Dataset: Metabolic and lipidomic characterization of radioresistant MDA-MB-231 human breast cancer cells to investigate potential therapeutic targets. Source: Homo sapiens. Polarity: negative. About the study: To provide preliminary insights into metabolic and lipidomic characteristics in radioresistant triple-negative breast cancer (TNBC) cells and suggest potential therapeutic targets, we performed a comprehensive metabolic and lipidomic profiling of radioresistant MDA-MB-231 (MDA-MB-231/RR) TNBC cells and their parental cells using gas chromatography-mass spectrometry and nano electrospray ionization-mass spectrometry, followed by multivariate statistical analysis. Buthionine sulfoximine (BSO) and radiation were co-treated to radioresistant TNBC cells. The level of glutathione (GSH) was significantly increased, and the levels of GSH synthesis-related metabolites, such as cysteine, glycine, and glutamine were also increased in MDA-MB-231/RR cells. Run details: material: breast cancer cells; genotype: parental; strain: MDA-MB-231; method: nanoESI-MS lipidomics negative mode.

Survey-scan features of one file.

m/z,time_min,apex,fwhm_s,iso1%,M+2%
604.7,0.11,2.1e3,2,-,-
869.4,0.11,1.7e3,1,-,-
813.3,0.11,1.7e3,2,-,-
667.2,0.11,1.3e3,1,-,-
589.3,0.11,3.8e3,2,-,-
1040.5,0.11,3.8e3,12,61,-
592.5,0.11,3.6e3,3,-,-
883.6,0.11,3.4e3,3,-,-
775.6,0.11,3.0e3,3,-,-
1034.4,0.11,2.0e3,6,-,-
625.6,0.11,1.9e3,1,-,-
1058.0,0.11,1.7e3,1,-,-
1092.5,0.11,1.6e3,3,-,-
718.4,0.11,3.7e3,1,-,-
614.4,0.11,3.3e3,2,-,-
507.1,0.11,2.8e3,4,-,-
620.2,0.11,2.5e3,10,-,-
548.1,0.11,2.2e3,9,-,-
554.3,0.11,2.2e3,6,-,-
1112.9,0.11,1.9e3,2,-,-
693.5,0.11,1.9e3,2,-,-
483.4,0.11,1.8e3,2,-,-
482.7,0.11,1.7e3,1,-,-
1030.5,0.11,1.7e3,2,-,-
482.0,0.11,1.3e3,1,-,-
550.6,0.11,3.2e3,5,-,-
1038.4,0.11,2.9e3,2,102,-
549.0,0.11,2.8e3,1,-,-
645.1,0.11,2.5e3,4,-,-
404.2,0.11,2.1e3,3,-,-
556.0,0.11,2.0e3,3,-,-
777.5,0.11,2.0e3,2,-,-
1070.3,0.11,1.9e3,1,-,-
914.6,0.11,1.8e3,1,-,-
843.5,0.11,1.7e3,1,-,-
817.5,0.11,1.5e3,2,-,-
720.5,0.11,1.5e3,2,-,-
1027.5,0.11,1.4e3,1,-,-
556.5,0.12,3.5e3,1,-,-
577.2,0.12,3.2e3,11,-,-
575.7,0.12,2.7e3,1,-,-
1037.7,0.12,2.6e3,1,-,-
623.7,0.12,2.4e3,4,-,-
830.5,0.12,2.1e3,2,-,-
1090.2,0.12,2.1e3,2,-,-
804.4,0.12,2.0e3,4,-,-
627.3,0.12,2.0e3,1,-,-
1096.6,0.12,2.0e3,1,-,-
744.7,0.12,1.8e3,2,-,-
643.1,0.12,1.7e3,4,-,-
552.7,0.12,1.7e3,1,-,-
626.6,0.12,1.7e3,1,-,-
756.8,0.12,1.6e3,2,-,-
659.3,0.12,1.6e3,1,-,-
667.2,0.12,1.5e3,3,-,-
865.8,0.12,1.5e3,1,-,-
555.2,0.12,1.5e3,2,-,-
637.4,0.12,1.5e3,2,-,-
1026.6,0.12,1.2e3,2,-,-
818.6,0.12,4.1e3,1,-,-
1059.6,0.12,2.8e3,4,-,-
872.5,0.12,2.1e3,2,-,-
814.6,0.12,2.0e3,1,-,-
842.6,0.12,1.8e3,2,-,-
1057.6,0.12,1.8e3,1,-,-
891.7,0.12,1.5e3,1,-,-
538.7,0.12,4.2e3,4,-,-
589.0,0.12,3.8e3,17,-,-
776.5,0.12,3.2e3,4,-,-
749.5,0.12,2.9e3,3,-,-
549.1,0.12,2.7e3,8,-,-
650.4,0.12,2.2e3,3,-,-
483.1,0.12,2.2e3,5,-,-
812.1,0.12,2.2e3,2,-,-
767.6,0.12,2.1e3,2,-,-
655.1,0.12,1.8e3,5,-,-
1072.4,0.12,1.5e3,1,103,-
657.0,0.12,1.4e3,2,-,-
1049.0,0.12,1.4e3,1,-,-
1027.9,0.12,1.3e3,1,-,-
1014.6,0.12,2.6e3,4,-,-
623.1,0.12,2.5e3,4,-,-
778.5,0.12,2.4e3,3,-,-
1036.5,0.12,2.0e3,7,-,-
625.2,0.12,2.0e3,2,-,-
1029.8,0.12,1.9e3,2,-,-
645.9,0.12,1.2e3,1,-,-
749.7,0.12,3.6e3,1,-,-
1040.5,0.12,2.9e3,1,-,-
1014.5,0.12,2.7e3,7,-,-
719.5,0.12,2.7e3,2,-,-
1069.7,0.12,2.3e3,7,-,-
1015.0,0.12,1.9e3,2,-,-
570.3,0.12,1.9e3,5,-,-
866.4,0.12,1.7e3,2,-,-
1093.4,0.12,1.6e3,1,-,-
522.4,0.12,1.5e3,2,-,-
659.9,0.12,1.4e3,3,-,-
677.1,0.12,1.3e3,1,-,-
680.3,0.12,1.2e3,2,-,-
